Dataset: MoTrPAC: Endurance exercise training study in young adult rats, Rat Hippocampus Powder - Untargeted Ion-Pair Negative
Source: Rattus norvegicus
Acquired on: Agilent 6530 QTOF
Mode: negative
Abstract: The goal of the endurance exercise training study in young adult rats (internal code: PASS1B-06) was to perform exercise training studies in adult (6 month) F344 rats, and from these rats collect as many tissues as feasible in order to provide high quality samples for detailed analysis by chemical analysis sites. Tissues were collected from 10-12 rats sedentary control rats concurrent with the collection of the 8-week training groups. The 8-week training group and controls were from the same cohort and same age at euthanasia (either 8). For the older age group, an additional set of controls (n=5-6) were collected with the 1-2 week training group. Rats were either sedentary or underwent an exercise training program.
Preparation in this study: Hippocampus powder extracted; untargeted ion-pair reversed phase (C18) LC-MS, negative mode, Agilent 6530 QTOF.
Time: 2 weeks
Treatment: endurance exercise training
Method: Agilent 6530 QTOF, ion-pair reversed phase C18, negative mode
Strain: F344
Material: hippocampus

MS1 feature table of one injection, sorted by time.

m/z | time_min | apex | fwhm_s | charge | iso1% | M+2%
567.390 | 13.78 | 1.8e3 | 7 | - | - | -
835.067 | 13.78 | 1.7e3 | 14 | 2 | 81 | -
740.041 | 13.78 | 1.7e3 | 42 | - | - | -
623.021 | 13.78 | 1.6e3 | 7 | - | - | -
836.058 | 13.78 | 1.6e3 | 25 | - | - | -
908.072 | 13.78 | 1.4e3 | 6 | - | - | -
832.592 | 13.78 | 1.4e3 | 5 | - | - | -
484.275 | 13.78 | 1.3e3 | 7 | - | - | -
793.524 | 13.78 | 1.3e3 | 4 | - | - | -
901.046 | 13.78 | 1.3e3 | 9 | - | - | -
625.028 | 13.78 | 1.2e3 | 5 | - | - | -
997.660 | 13.78 | 1.1e3 | 4 | - | - | -
585.019 | 13.78 | 1.1e3 | 7 | - | - | -
838.543 | 13.80 | 4.9e3 | 7 | 1 | 50 | -
801.053 | 13.80 | 2.3e3 | 6 | 1 | 73 | 100
767.041 | 13.80 | 1.7e3 | 13 | - | - | -
840.052 | 13.80 | 1.7e3 | 20 | 1 | 67 | -
725.028 | 13.80 | 1.6e3 | 17 | - | - | -
657.026 | 13.80 | 1.6e3 | 12 | - | - | -
766.048 | 13.80 | 1.6e3 | 15 | - | - | -
860.053 | 13.80 | 1.5e3 | 12 | - | - | -
718.040 | 13.80 | 1.5e3 | 6 | - | - | -
782.055 | 13.80 | 1.5e3 | 11 | - | - | -
700.043 | 13.80 | 1.4e3 | 23 | - | - | -
623.013 | 13.80 | 1.3e3 | 14 | - | - | -
985.000 | 13.80 | 1.3e3 | 15 | - | - | -
605.012 | 13.80 | 1.2e3 | 11 | - | - | -
631.023 | 13.80 | 1.2e3 | 7 | - | - | -
816.046 | 13.80 | 1.2e3 | 8 | - | - | -
581.010 | 13.80 | 1.2e3 | 8 | - | - | -
63.993 | 13.80 | 1.1e3 | 7 | - | - | -
115.921 | 13.80 | 1.1e3 | 12 | - | - | -
597.007 | 13.80 | 1.1e3 | 8 | - | - | -
237.116 | 13.81 | 2.8e3 | 6 | - | - | -
737.021 | 13.81 | 2.0e3 | 7 | - | - | -
796.052 | 13.81 | 1.8e3 | 20 | - | - | -
843.065 | 13.81 | 1.7e3 | 8 | 1 | 72 | -
870.077 | 13.81 | 1.7e3 | 8 | - | - | -
754.049 | 13.81 | 1.6e3 | 16 | - | - | -
685.022 | 13.81 | 1.3e3 | 14 | - | - | -
712.409 | 13.81 | 1.3e3 | 6 | - | - | -
501.321 | 13.81 | 1.2e3 | 6 | - | - | -
714.025 | 13.81 | 1.2e3 | 20 | - | - | -
646.025 | 13.81 | 1.0e3 | 7 | - | - | -
823.056 | 13.83 | 2.0e3 | 9 | - | - | -
786.054 | 13.83 | 1.9e3 | 26 | - | - | -
811.058 | 13.83 | 1.7e3 | 12 | - | - | -
720.040 | 13.83 | 1.2e3 | 13 | - | - | -
693.028 | 13.85 | 1.6e3 | 18 | - | - | -
838.059 | 13.85 | 1.5e3 | 20 | - | - | -
764.038 | 13.85 | 1.4e3 | 22 | - | - | -
829.049 | 13.85 | 1.4e3 | 7 | - | - | -
732.044 | 13.85 | 1.4e3 | 12 | - | - | -
871.057 | 13.85 | 1.3e3 | 10 | 1 | 71 | -
919.040 | 13.85 | 1.1e3 | 16 | - | - | -
287.121 | 13.86 | 2.2e3 | 5 | - | - | -
496.307 | 13.86 | 2.2e3 | 15 | 1 | 32 | -
679.019 | 13.86 | 1.6e3 | 13 | - | - | -
856.059 | 13.86 | 1.5e3 | 18 | - | - | -
799.060 | 13.86 | 1.5e3 | 7 | - | - | -
758.051 | 13.86 | 1.4e3 | 9 | - | - | -
802.039 | 13.86 | 1.4e3 | 15 | - | - | -
1183.055 | 13.86 | 1.2e3 | 9 | - | - | -
996.741 | 13.88 | 3.9e3 | 70 | - | - | -
800.056 | 13.88 | 1.9e3 | 7 | - | - | -
842.054 | 13.88 | 1.6e3 | 14 | - | - | -
667.016 | 13.88 | 1.5e3 | 15 | - | - | -
665.018 | 13.88 | 1.4e3 | 14 | - | - | -
717.024 | 13.88 | 1.4e3 | 11 | - | - | -
828.061 | 13.88 | 1.3e3 | 10 | - | - | -
551.326 | 13.88 | 1.2e3 | 4 | - | - | -
910.074 | 13.88 | 1.1e3 | 10 | - | - | -
935.045 | 13.88 | 1.0e3 | 25 | - | - | -
852.059 | 13.90 | 1.5e3 | 31 | - | - | -
730.031 | 13.90 | 1.4e3 | 15 | - | - | -
744.057 | 13.90 | 1.3e3 | 7 | - | - | -
884.060 | 13.90 | 1.2e3 | 8 | - | - | -
712.032 | 13.90 | 1.1e3 | 7 | - | - | -
808.059 | 13.91 | 1.3e3 | 6 | - | - | -
714.038 | 13.91 | 1.1e3 | 6 | - | - | -
367.212 | 13.93 | 4.2e3 | 7 | - | - | -
705.019 | 13.93 | 1.7e3 | 8 | - | - | -
753.034 | 13.93 | 1.3e3 | 6 | - | - | -
673.020 | 13.93 | 1.1e3 | 6 | - | - | -
635.005 | 13.93 | 1.0e3 | 7 | - | - | -
893.063 | 13.93 | 1.0e3 | 9 | - | - | -
362.255 | 13.95 | 4.5e3 | 7 | 1 | 23 | -
401.899 | 13.95 | 2.7e3 | 65 | - | - | -
713.022 | 13.95 | 2.0e3 | 8 | - | - | -
826.052 | 13.95 | 1.6e3 | 5 | - | - | -
1085.067 | 13.95 | 1.4e3 | 5 | - | - | -
678.007 | 13.95 | 1.4e3 | 9 | - | - | -
805.029 | 13.95 | 1.2e3 | 11 | - | - | -
819.041 | 13.95 | 1.2e3 | 9 | - | - | -
706.033 | 13.95 | 1.1e3 | 7 | - | - | -
896.059 | 13.95 | 1.1e3 | 7 | - | - | -
683.024 | 13.95 | 1.1e3 | 6 | - | - | -
789.052 | 13.96 | 1.5e3 | 7 | - | - | -
1147.057 | 13.96 | 1.5e3 | 16 | - | - | -
822.055 | 13.96 | 1.5e3 | 9 | - | - | -
